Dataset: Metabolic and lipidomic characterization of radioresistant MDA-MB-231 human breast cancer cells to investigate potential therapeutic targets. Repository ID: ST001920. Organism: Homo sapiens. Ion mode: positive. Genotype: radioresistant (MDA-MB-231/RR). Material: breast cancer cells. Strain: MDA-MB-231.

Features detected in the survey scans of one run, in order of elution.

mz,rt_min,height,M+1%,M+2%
703.4,1.07,2.7e4,-,-
1037.0,1.07,2.4e4,-,-
590.3,1.07,2.2e4,-,-
625.5,1.07,2.0e4,-,-
794.5,1.07,1.9e4,-,-
808.5,1.07,2.8e4,-,-
576.1,1.07,2.2e4,-,-
896.0,1.07,2.0e4,-,-
1055.5,1.07,1.9e4,-,-
585.4,1.07,1.9e4,-,-
1041.9,1.07,1.9e4,-,-
599.5,1.08,2.3e4,-,-
576.3,1.08,2.1e4,-,-
705.4,1.08,1.9e4,-,-
627.9,1.08,1.8e4,-,-
721.3,1.08,2.7e4,-,-
775.3,1.08,2.4e4,-,-
600.7,1.08,2.1e4,-,-
833.8,1.08,2.0e4,-,-
562.8,1.08,1.9e4,-,-
1086.2,1.08,1.8e4,-,-
706.4,1.08,2.2e4,52,-
792.4,1.08,2.1e4,78,-
824.4,1.08,2.0e4,-,-
1032.5,1.08,1.8e4,-,-
814.9,1.09,2.9e4,-,-
790.2,1.09,2.6e4,-,-
748.4,1.09,2.6e4,-,-
577.0,1.09,2.5e4,-,-
613.0,1.09,2.5e4,-,-
642.1,1.09,1.8e4,-,-
768.3,1.09,3.5e4,-,-
593.2,1.09,3.1e4,-,-
825.0,1.09,2.9e4,-,-
810.5,1.09,2.8e4,-,-
799.2,1.09,2.7e4,-,-
612.4,1.09,2.2e4,58,-
944.9,1.09,2.1e4,-,-
719.5,1.09,1.9e4,-,-
734.0,1.09,1.8e4,-,-
746.8,1.09,3.0e4,-,-
590.8,1.09,2.3e4,-,-
522.5,1.09,2.3e4,-,-
641.1,1.09,2.2e4,-,-
1041.0,1.09,2.0e4,-,-
759.1,1.09,3.0e4,-,-
564.2,1.09,2.4e4,-,-
630.9,1.09,1.9e4,-,-
1113.8,1.09,1.9e4,-,-
563.3,1.09,3.0e4,-,-
810.2,1.09,2.1e4,-,-
752.3,1.09,2.1e4,-,-
763.0,1.09,2.0e4,-,-
834.3,1.09,1.9e4,-,-
820.7,1.10,3.1e4,-,-
733.4,1.10,2.5e4,-,-
562.8,1.10,2.4e4,-,-
776.6,1.10,2.4e4,-,-
1038.3,1.10,2.3e4,-,-
744.3,1.10,2.3e4,-,-
791.2,1.10,2.3e4,-,-
748.3,1.10,2.1e4,-,-
835.1,1.10,1.9e4,-,-
578.9,1.10,3.3e4,-,-
777.3,1.10,2.8e4,-,-
1013.9,1.10,2.6e4,-,-
624.6,1.10,2.6e4,-,-
594.3,1.10,1.9e4,-,-
791.3,1.10,1.8e4,-,-
613.0,1.10,2.9e4,-,-
626.8,1.10,2.7e4,-,-
790.8,1.10,2.0e4,-,-
721.0,1.10,2.0e4,-,-
616.0,1.10,1.9e4,-,-
633.2,1.10,1.8e4,-,-
720.6,1.10,3.5e4,70,-
799.0,1.10,2.6e4,-,-
623.1,1.10,2.1e4,-,-
607.6,1.10,2.1e4,-,-
625.8,1.10,2.0e4,-,-
769.5,1.10,2.0e4,-,-
577.5,1.10,2.0e4,-,-
598.5,1.10,1.9e4,-,-
704.7,1.10,1.8e4,-,-
522.0,1.10,1.8e4,-,-
688.2,1.10,1.8e4,-,-
563.2,1.10,3.4e4,-,-
1168.3,1.10,2.0e4,-,-
814.4,1.11,2.4e4,-,-
806.6,1.11,2.3e4,-,-
836.4,1.11,2.0e4,67,-
823.3,1.11,1.9e4,-,-
734.4,1.11,3.2e4,-,-
808.3,1.11,2.5e4,-,-
685.4,1.11,2.0e4,-,-
773.6,1.11,1.9e4,-,-
1043.5,1.11,1.9e4,-,-
824.4,1.11,1.9e4,-,-
827.3,1.11,1.8e4,-,-
591.5,1.11,1.8e4,-,-
789.7,1.11,2.9e4,-,-
707.4,1.11,2.6e4,-,-
612.2,1.11,2.6e4,-,-
796.4,1.11,2.1e4,-,-
782.2,1.11,1.9e4,-,-
609.0,1.11,3.5e4,-,-
593.6,1.11,3.1e4,-,-
733.1,1.11,2.6e4,-,-
766.4,1.11,2.1e4,-,-
1039.3,1.11,2.1e4,-,-
1169.2,1.11,2.0e4,-,-
796.8,1.11,1.9e4,-,-
1169.5,1.11,1.8e4,-,-
720.6,1.11,3.5e4,-,-
1036.9,1.11,2.8e4,58,-
576.0,1.11,2.8e4,-,-
895.6,1.11,2.8e4,-,-
817.8,1.11,2.4e4,-,-
1042.5,1.11,1.8e4,-,-
718.5,1.12,2.6e4,-,-
1032.7,1.12,2.5e4,-,-
799.3,1.12,2.5e4,-,-
706.7,1.12,2.4e4,-,-
782.5,1.12,3.2e4,62,-
1039.5,1.12,2.7e4,-,-
684.2,1.12,2.0e4,-,-
688.6,1.12,1.8e4,-,-
733.7,1.12,2.5e4,-,-
641.4,1.12,1.9e4,-,-
616.5,1.12,1.8e4,-,-
721.6,1.12,1.8e4,-,-
985.2,1.12,2.8e4,-,-
624.7,1.12,2.7e4,-,-
594.0,1.12,2.4e4,-,-
1027.8,1.12,1.9e4,-,-
575.5,1.12,1.9e4,-,-
576.5,1.12,2.8e4,-,-
824.5,1.12,2.4e4,73,-
790.9,1.12,2.3e4,-,-
798.5,1.13,2.6e4,-,-
623.0,1.13,2.4e4,-,-
744.6,1.13,2.1e4,-,-
833.6,1.13,2.0e4,-,-
876.6,1.13,1.9e4,-,-
1041.8,1.13,1.8e4,-,-
595.3,1.13,2.9e4,-,-
577.9,1.13,2.6e4,-,-
824.6,1.13,2.5e4,71,-
747.3,1.13,2.3e4,-,-
932.7,1.13,2.1e4,-,-
614.0,1.13,1.8e4,-,-
609.4,1.13,3.0e4,-,-
798.3,1.13,2.7e4,-,-
579.2,1.13,2.5e4,-,-
825.2,1.13,2.2e4,-,-
625.4,1.13,2.1e4,-,-
783.8,1.13,2.0e4,-,-
1035.1,1.13,2.0e4,-,-
808.5,1.13,2.7e4,-,-
796.9,1.13,2.1e4,-,-
831.2,1.13,2.0e4,-,-
533.2,1.13,1.9e4,-,-
611.9,1.13,1.9e4,-,-
988.5,1.13,1.8e4,-,-
986.1,1.13,2.6e4,-,-
703.5,1.13,2.5e4,-,-
895.4,1.13,2.1e4,-,-
763.2,1.13,2.1e4,-,-
784.0,1.13,1.8e4,-,-
612.7,1.13,1.8e4,-,-
792.2,1.14,2.9e4,53,-
750.3,1.14,2.3e4,-,-
904.0,1.14,1.8e4,-,-
816.5,1.14,3.5e4,-,-
718.3,1.14,3.2e4,62,-
832.9,1.14,3.1e4,-,-
799.9,1.14,3.1e4,-,-
585.0,1.14,2.8e4,-,-
734.7,1.14,2.6e4,-,-
1008.7,1.14,2.5e4,-,-
591.8,1.14,2.3e4,-,-
564.2,1.14,2.1e4,-,-
590.9,1.14,2.1e4,-,-
814.2,1.14,2.0e4,-,-
795.0,1.14,1.9e4,-,-
614.6,1.14,1.9e4,-,-
785.7,1.14,3.2e4,-,-
804.9,1.14,2.8e4,-,-
616.8,1.14,2.2e4,-,-
626.8,1.14,2.2e4,-,-
777.1,1.14,2.1e4,75,-
1009.2,1.14,3.6e4,-,-
609.9,1.14,3.0e4,-,-
1035.5,1.14,2.9e4,-,-
775.1,1.14,2.7e4,-,-
772.5,1.14,2.1e4,-,-
813.5,1.14,2.1e4,-,-
639.9,1.14,2.0e4,-,-
827.0,1.14,2.0e4,-,-
730.5,1.14,1.9e4,-,-
796.5,1.14,2.6e4,-,-
747.8,1.14,2.4e4,-,-
810.8,1.14,2.0e4,-,-
769.4,1.14,2.0e4,-,-
777.0,1.15,2.2e4,-,-
834.9,1.15,2.1e4,64,-
894.8,1.15,1.9e4,-,-
774.6,1.15,3.1e4,-,-
985.8,1.15,2.1e4,-,-
758.5,1.15,3.6e4,-,-
774.6,1.15,2.4e4,-,-
579.9,1.15,2.1e4,-,-
1169.7,1.15,1.9e4,83,-
1015.4,1.15,2.3e4,-,-
735.6,1.15,2.2e4,-,-
1034.1,1.15,2.2e4,-,-
623.0,1.15,2.1e4,-,-
724.3,1.15,1.9e4,-,-
825.9,1.15,1.8e4,-,-
610.1,1.16,3.2e4,-,-
782.6,1.16,3.1e4,-,-
1026.6,1.16,2.3e4,75,-
748.5,1.16,2.3e4,-,-
640.9,1.16,2.1e4,-,-
606.2,1.16,1.9e4,-,-
677.1,1.16,1.9e4,-,-
809.9,1.16,1.8e4,-,-
795.7,1.16,2.6e4,-,-
835.4,1.16,2.3e4,-,-
772.3,1.16,2.3e4,-,-
1008.8,1.16,2.6e4,-,-
790.2,1.16,2.6e4,-,-
507.3,1.16,2.1e4,-,-
703.6,1.16,2.1e4,-,-
796.2,1.16,2.1e4,-,-
807.2,1.16,1.9e4,-,-
798.7,1.16,2.7e4,-,-
797.8,1.16,2.5e4,-,-
626.0,1.16,2.5e4,-,-
684.8,1.16,1.9e4,-,-
780.5,1.16,1.9e4,72,-
1010.0,1.17,3.6e4,-,-
623.5,1.17,2.1e4,-,-
1169.1,1.17,1.9e4,-,-
598.5,1.17,1.8e4,-,-
565.0,1.17,1.8e4,-,-
576.5,1.17,3.0e4,-,-
1036.7,1.17,2.8e4,64,-
1039.8,1.17,2.3e4,-,-
827.0,1.17,2.3e4,-,-
744.4,1.17,2.1e4,-,-
831.3,1.17,2.0e4,-,-
752.4,1.17,2.0e4,-,-
1038.1,1.17,1.9e4,-,-
532.3,1.17,3.0e4,-,-
1036.0,1.17,2.6e4,-,-
811.6,1.17,2.4e4,-,-
641.0,1.17,2.1e4,-,-
731.6,1.17,1.9e4,-,-
817.4,1.17,2.8e4,-,-
721.3,1.17,2.8e4,-,-
823.1,1.17,2.5e4,-,-
775.3,1.17,2.4e4,71,-
684.4,1.17,2.4e4,-,-
783.7,1.17,2.3e4,-,-
982.5,1.17,2.2e4,61,-
628.3,1.17,2.0e4,-,-
1039.5,1.17,1.9e4,-,-
686.1,1.17,2.5e4,-,-
685.1,1.17,2.5e4,-,-
986.6,1.17,2.4e4,-,-
769.4,1.17,1.9e4,79,-
578.3,1.18,3.5e4,-,-
508.6,1.18,2.6e4,-,-
824.9,1.18,2.4e4,-,-
759.0,1.18,3.6e4,-,-
1014.6,1.18,2.8e4,-,-
986.4,1.18,2.2e4,-,-
1041.7,1.18,1.8e4,-,-
820.2,1.18,3.4e4,-,-
831.5,1.18,2.5e4,-,-
732.0,1.18,1.9e4,-,-
818.2,1.18,3.3e4,-,-
758.2,1.18,3.3e4,-,-
734.6,1.18,3.3e4,-,-
593.2,1.18,3.2e4,-,-
608.6,1.18,3.0e4,-,-
719.7,1.18,2.7e4,-,-
612.1,1.18,2.4e4,-,-
797.7,1.18,2.4e4,-,-
833.9,1.18,2.4e4,-,-
896.3,1.18,2.3e4,-,-
810.3,1.18,2.3e4,-,-
850.6,1.18,2.2e4,70,-
764.4,1.18,2.2e4,-,-
598.9,1.18,2.2e4,-,-
625.0,1.19,2.7e4,-,-
783.4,1.19,2.6e4,-,-
612.6,1.19,2.2e4,-,-
1169.5,1.19,2.0e4,-,-
627.3,1.19,1.9e4,-,-
1019.8,1.19,1.8e4,-,-
613.6,1.19,1.8e4,-,-
1029.0,1.19,1.8e4,-,-
1037.1,1.19,2.2e4,-,-
837.9,1.19,1.9e4,-,-
606.7,1.19,1.8e4,-,-
1034.4,1.19,3.1e4,-,-
814.9,1.19,2.9e4,-,-
703.1,1.19,2.2e4,-,-
795.2,1.19,2.0e4,-,-
817.2,1.19,3.2e4,-,-
592.3,1.19,2.6e4,-,-
746.8,1.19,2.4e4,-,-
825.0,1.19,2.4e4,-,-
624.5,1.19,2.2e4,-,-
1026.5,1.19,2.2e4,-,-
809.0,1.19,2.1e4,-,-
522.6,1.19,2.0e4,-,-
606.8,1.19,2.0e4,-,-
1019.9,1.19,1.9e4,-,-
778.5,1.19,1.9e4,-,-
985.4,1.19,2.4e4,-,-
834.5,1.19,2.4e4,-,-
734.9,1.19,2.3e4,-,-
564.2,1.19,2.2e4,-,-
562.6,1.19,2.1e4,-,-
820.9,1.20,3.2e4,56,-
718.5,1.20,2.3e4,-,-
769.4,1.20,1.9e4,-,-
766.3,1.20,1.8e4,-,-
600.6,1.20,1.8e4,-,-
508.6,1.20,3.3e4,-,-
532.1,1.20,3.2e4,-,-
809.4,1.20,2.3e4,-,-
607.9,1.20,2.3e4,-,-
1042.0,1.20,2.0e4,-,-
1027.1,1.20,1.9e4,-,-
522.6,1.20,2.7e4,-,-
577.1,1.20,2.3e4,-,-
777.4,1.20,2.3e4,-,-
735.6,1.20,2.0e4,-,-
1040.3,1.20,1.9e4,-,-
1168.5,1.20,1.9e4,-,-
986.5,1.20,2.5e4,-,-
1038.9,1.20,2.1e4,-,-
707.5,1.20,2.0e4,-,-
763.4,1.20,2.0e4,-,-
1054.1,1.20,1.9e4,-,-
611.0,1.21,3.3e4,-,-
832.6,1.21,2.8e4,-,-
1034.8,1.21,2.5e4,-,-
808.7,1.21,2.4e4,-,-
895.5,1.21,2.3e4,-,-
504.6,1.21,2.2e4,-,-
706.5,1.21,2.1e4,-,-
1033.9,1.21,2.0e4,-,-
684.0,1.21,2.0e4,-,-
770.3,1.21,1.9e4,-,-
833.0,1.21,2.4e4,-,-
896.1,1.21,2.3e4,-,-
798.1,1.21,2.2e4,-,-
704.5,1.21,2.7e4,-,-
721.4,1.21,2.5e4,-,-
984.5,1.21,2.3e4,-,-
564.2,1.21,2.3e4,-,-
806.7,1.21,1.9e4,-,-
747.7,1.21,1.8e4,-,-
611.5,1.21,3.0e4,-,-
1025.3,1.21,2.4e4,-,-
772.7,1.21,1.9e4,-,-
733.6,1.21,3.4e4,-,-
774.5,1.21,2.6e4,-,-
776.1,1.21,2.2e4,76,-
814.1,1.21,1.9e4,-,-
1156.7,1.21,1.9e4,-,-
778.1,1.21,1.8e4,77,-
734.2,1.22,2.2e4,-,-
795.3,1.22,2.0e4,-,-
520.5,1.22,1.8e4,-,-
1042.1,1.22,2.5e4,-,-
1034.5,1.22,2.5e4,-,-
612.1,1.22,2.5e4,-,-
744.4,1.22,2.2e4,-,-
1037.6,1.22,2.2e4,-,-
565.0,1.22,1.8e4,-,-
1024.5,1.22,1.8e4,-,-
790.1,1.22,2.8e4,-,-
775.5,1.22,2.5e4,-,-
815.4,1.22,2.0e4,-,-
625.8,1.22,1.9e4,-,-
815.2,1.22,2.6e4,-,-
783.6,1.22,2.6e4,-,-
616.9,1.22,1.9e4,-,-
750.2,1.22,1.8e4,-,-
1035.8,1.22,2.1e4,-,-
806.0,1.22,2.1e4,57,-
684.1,1.22,2.0e4,-,-
1043.4,1.22,1.9e4,83,-
537.3,1.22,1.8e4,-,-
